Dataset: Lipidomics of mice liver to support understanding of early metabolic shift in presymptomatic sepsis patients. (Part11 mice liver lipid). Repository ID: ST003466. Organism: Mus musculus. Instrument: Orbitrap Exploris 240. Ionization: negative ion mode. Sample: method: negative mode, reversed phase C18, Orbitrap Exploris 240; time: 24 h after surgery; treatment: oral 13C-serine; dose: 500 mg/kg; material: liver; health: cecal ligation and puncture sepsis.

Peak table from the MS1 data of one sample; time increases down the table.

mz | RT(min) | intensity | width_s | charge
713.575 | 14.76 | 2.2e5 | 3 | 1
781.562 | 14.76 | 1.8e5 | 4 | 1
712.578 | 14.76 | 6.4e4 | 3 | -
785.536 | 14.77 | 1.8e5 | 3 | 1
784.403 | 14.77 | 6.1e4 | 5 | 1
1188.253 | 14.83 | 6.1e4 | 5 | 1
1405.324 | 14.84 | 1.3e5 | 3 | 1
1158.168 | 14.84 | 9.1e4 | 7 | 1
720.652 | 14.86 | 6.5e4 | 3 | 1
313.078 | 14.88 | 9.8e4 | 4 | -
1160.167 | 14.88 | 6.3e4 | 7 | -
297.047 | 14.88 | 6.1e4 | 3 | -
259.934 | 14.89 | 1.1e5 | 94 | -
203.074 | 14.89 | 6.0e4 | 5 | -
808.612 | 14.90 | 2.2e5 | 4 | -
809.615 | 14.90 | 2.0e5 | 3 | 1
764.593 | 14.90 | 9.1e4 | 4 | 1
783.523 | 14.90 | 7.7e4 | 5 | 1
395.908 | 14.91 | 8.8e4 | 277 | -
721.414 | 14.91 | 5.6e4 | 11 | -
696.651 | 15.06 | 9.2e4 | 4 | 1
223.028 | 15.07 | 2.4e5 | 4 | -
313.078 | 15.07 | 6.1e4 | 5 | -
776.434 | 15.07 | 6.0e4 | 4 | -
708.651 | 15.14 | 7.1e4 | 9 | -
1443.931 | 15.17 | 1.3e5 | 5 | 1
502.138 | 15.19 | 6.9e4 | 9 | -
261.892 | 15.20 | 7.4e4 | 29 | -
873.610 | 15.20 | 6.4e4 | 6 | 1
723.478 | 15.23 | 8.7e4 | 5 | 2
223.028 | 15.25 | 1.7e5 | 5 | -
1473.979 | 15.28 | 2.1e5 | 5 | 1
1423.965 | 15.39 | 1.6e5 | 5 | 1
1445.948 | 15.40 | 6.2e4 | 5 | 1
1471.963 | 15.43 | 2.8e5 | 5 | 1
1475.993 | 15.48 | 9.7e4 | 5 | 1
768.709 | 15.50 | 7.0e4 | 6 | 1
1451.996 | 15.65 | 2.0e5 | 5 | 1
1473.978 | 15.65 | 7.2e4 | 5 | 1
806.626 | 15.65 | 5.6e4 | 55 | -
666.841 | 15.77 | 6.1e4 | 144 | -
796.740 | 15.88 | 6.0e4 | 7 | 1
805.623 | 15.92 | 8.1e4 | 65 | -
708.826 | 15.99 | 9.2e4 | 149 | -
463.896 | 16.12 | 5.9e4 | 127 | -
348.984 | 16.16 | 5.7e4 | 12 | -
284.925 | 16.16 | 5.6e4 | 125 | -
226.966 | 16.17 | 2.1e5 | 273 | 1
271.007 | 16.17 | 5.9e4 | 43 | -
877.662 | 16.41 | 8.8e4 | 34 | 1
1053.886 | 16.52 | 7.1e4 | 3 | 1
776.813 | 16.71 | 7.2e4 | 159 | -
919.708 | 16.84 | 9.4e4 | 14 | -
377.273 | 16.85 | 1.9e5 | 282 | -
352.912 | 16.85 | 7.9e4 | 187 | -
786.842 | 16.85 | 7.6e4 | 173 | 1
491.359 | 16.87 | 1.9e5 | 11 | 1
640.839 | 16.87 | 1.0e5 | 189 | -
920.711 | 16.91 | 7.3e4 | 8 | 1
599.870 | 17.31 | 6.4e4 | 140 | -
634.890 | 17.65 | 5.7e4 | 35 | -
288.859 | 18.46 | 6.2e4 | 69 | -
201.071 | 18.55 | 7.3e4 | 26 | -
230.900 | 18.90 | 7.6e4 | 204 | -
379.156 | 18.93 | 9.5e4 | 204 | -
291.200 | 19.01 | 7.1e4 | 133 | -
357.877 | 19.03 | 9.7e4 | 118 | -
313.880 | 19.04 | 7.2e4 | 131 | -
286.861 | 19.04 | 6.7e4 | 72 | -
329.085 | 19.05 | 7.7e4 | 37 | -
223.985 | 19.06 | 7.0e4 | 72 | -
277.184 | 19.13 | 9.2e4 | 113 | -
312.172 | 19.23 | 6.4e4 | 86 | -
325.184 | 19.28 | 3.0e5 | 479 | -
366.874 | 19.28 | 8.6e4 | 120 | -
323.909 | 19.30 | 1.8e5 | 223 | -
425.865 | 19.38 | 8.0e4 | 68 | -
560.808 | 19.39 | 5.7e4 | 40 | -
421.226 | 19.40 | 1.2e5 | 183 | -
326.188 | 19.40 | 6.6e4 | 110 | -
517.842 | 19.52 | 6.4e4 | 46 | -
326.903 | 19.60 | 6.3e4 | 7 | -
325.906 | 19.62 | 7.4e4 | 66 | -
584.814 | 19.62 | 7.2e4 | 22 | -
228.903 | 19.63 | 1.1e5 | 280 | -
206.994 | 19.65 | 7.6e4 | 161 | -
393.171 | 19.66 | 1.0e5 | 226 | -
391.897 | 19.73 | 1.3e5 | 196 | -
558.811 | 19.74 | 5.8e4 | 7 | -
298.887 | 19.75 | 1.4e5 | 223 | -
255.922 | 19.76 | 1.2e5 | 205 | -
628.795 | 19.77 | 6.6e4 | 3 | -
299.919 | 19.83 | 1.5e5 | 154 | 1
585.830 | 19.85 | 7.1e4 | 37 | -
263.889 | 19.89 | 5.7e4 | 80 | -
842.787 | 19.91 | 7.1e4 | 39 | -
432.865 | 19.92 | 1.2e5 | 212 | -
265.148 | 19.97 | 6.9e4 | 14 | -
527.872 | 19.99 | 1.5e5 | 147 | -
434.862 | 20.01 | 8.1e4 | 112 | -
697.816 | 20.01 | 5.6e4 | 18 | -
629.827 | 20.04 | 6.0e4 | 28 | -
296.890 | 20.05 | 1.8e5 | 246 | -
350.928 | 20.08 | 6.0e4 | 47 | -
485.886 | 20.09 | 6.4e4 | 19 | -
394.891 | 20.10 | 2.0e5 | 3 | -
326.903 | 20.10 | 1.1e5 | 3 | -
530.866 | 20.10 | 7.8e4 | 16 | -
640.838 | 20.16 | 7.5e4 | 46 | -
529.146 | 20.17 | 5.6e4 | 52 | -
243.953 | 20.19 | 1.0e5 | 40 | -
342.969 | 20.20 | 6.4e4 | 40 | -
459.884 | 20.21 | 1.4e5 | 171 | -
458.867 | 20.22 | 9.8e4 | 45 | -
789.791 | 20.24 | 6.0e4 | 39 | -
461.881 | 20.27 | 6.3e4 | 8 | -
860.773 | 20.27 | 5.5e4 | 7 | -
493.852 | 20.33 | 8.1e4 | 126 | -
747.805 | 20.33 | 5.6e4 | 16 | -
626.798 | 20.36 | 6.4e4 | 41 | -
663.846 | 20.40 | 1.6e5 | 107 | -
924.751 | 20.41 | 6.4e4 | 7 | -
694.785 | 20.43 | 6.6e4 | 51 | -
364.877 | 20.47 | 1.2e5 | 177 | -
502.850 | 20.47 | 1.1e5 | 133 | -
529.869 | 20.48 | 6.6e4 | 64 | -
733.830 | 20.48 | 5.7e4 | 35 | -
653.817 | 20.51 | 7.2e4 | 62 | -
935.795 | 20.51 | 5.9e4 | 24 | -
204.940 | 20.55 | 8.0e4 | 33 | -
229.921 | 20.55 | 5.7e4 | 25 | -
597.856 | 20.58 | 6.2e4 | 32 | -
515.131 | 20.58 | 5.7e4 | 13 | -
461.159 | 20.60 | 6.1e4 | 25 | -
722.786 | 20.61 | 6.0e4 | 21 | -
202.940 | 20.61 | 5.9e4 | 43 | -
535.289 | 20.63 | 5.9e4 | 12 | -
799.819 | 20.64 | 1.1e5 | 53 | -
261.892 | 20.66 | 7.2e4 | 152 | -
652.802 | 20.66 | 6.8e4 | 29 | -
720.790 | 20.68 | 7.8e4 | 45 | -
410.956 | 20.71 | 5.6e4 | 21 | -
721.804 | 20.72 | 7.1e4 | 73 | -
654.798 | 20.72 | 6.1e4 | 92 | -
595.859 | 20.75 | 1.6e5 | 136 | -
772.802 | 20.76 | 1.2e5 | 50 | -
394.891 | 20.77 | 2.0e5 | 3 | -
326.903 | 20.77 | 1.2e5 | 3 | -
384.862 | 20.77 | 7.5e4 | 6 | -
611.832 | 20.77 | 7.3e4 | 5 | -
462.879 | 20.77 | 7.2e4 | 20 | -
656.811 | 20.77 | 6.1e4 | 7 | -
258.916 | 20.77 | 5.7e4 | 6 | -
469.913 | 20.78 | 2.1e5 | 178 | -
265.951 | 20.79 | 2.7e5 | 209 | -
401.925 | 20.79 | 2.5e5 | 177 | -
537.901 | 20.79 | 2.3e5 | 117 | -
679.818 | 20.80 | 9.0e4 | 7 | -
543.873 | 20.81 | 6.6e4 | 41 | -
570.837 | 20.86 | 1.1e5 | 19 | -
333.938 | 20.89 | 3.3e5 | 197 | -
367.906 | 20.90 | 3.1e5 | 172 | -
435.894 | 20.93 | 2.1e5 | 123 | -
326.903 | 20.93 | 9.9e4 | 6 | -
444.939 | 20.93 | 8.5e4 | 17 | -
368.907 | 20.94 | 6.4e4 | 18 | -
231.932 | 20.95 | 2.6e5 | 237 | -
636.827 | 20.95 | 1.7e5 | 118 | 1
697.815 | 20.95 | 6.6e4 | 16 | -
673.875 | 20.97 | 1.8e5 | 77 | -
704.814 | 20.97 | 1.8e5 | 13 | 1
571.868 | 20.97 | 1.1e5 | 41 | -
840.788 | 20.97 | 1.1e5 | 7 | -
561.840 | 20.97 | 6.2e4 | 24 | -
605.888 | 20.98 | 2.6e5 | 101 | -
308.916 | 20.98 | 2.3e5 | 127 | -
503.881 | 20.98 | 2.0e5 | 106 | -
240.929 | 20.98 | 1.9e5 | 225 | -
594.842 | 20.98 | 1.6e5 | 68 | -
568.840 | 20.98 | 1.6e5 | 196 | -
500.852 | 20.98 | 1.5e5 | 170 | -
731.833 | 20.98 | 1.2e5 | 94 | -
774.800 | 20.98 | 9.4e4 | 25 | -
908.775 | 20.98 | 8.7e4 | 11 | -
976.762 | 20.98 | 8.3e4 | 15 | -
475.886 | 20.98 | 8.3e4 | 14 | -
788.776 | 20.98 | 7.7e4 | 12 | -
867.806 | 20.98 | 7.6e4 | 8 | -
596.840 | 20.98 | 7.1e4 | 13 | -
664.828 | 20.98 | 7.0e4 | 8 | -
611.862 | 20.98 | 6.5e4 | 12 | -
547.957 | 20.98 | 6.2e4 | 7 | -
429.859 | 20.98 | 5.8e4 | 20 | -
850.818 | 20.99 | 3.0e5 | 5 | 1
809.847 | 20.99 | 1.9e5 | 4 | -
512.878 | 20.99 | 1.8e5 | 91 | -
376.903 | 20.99 | 1.6e5 | 65 | -
920.805 | 20.99 | 1.1e5 | 7 | -
215.868 | 20.99 | 1.1e5 | 9 | -
842.787 | 20.99 | 8.1e4 | 14 | -
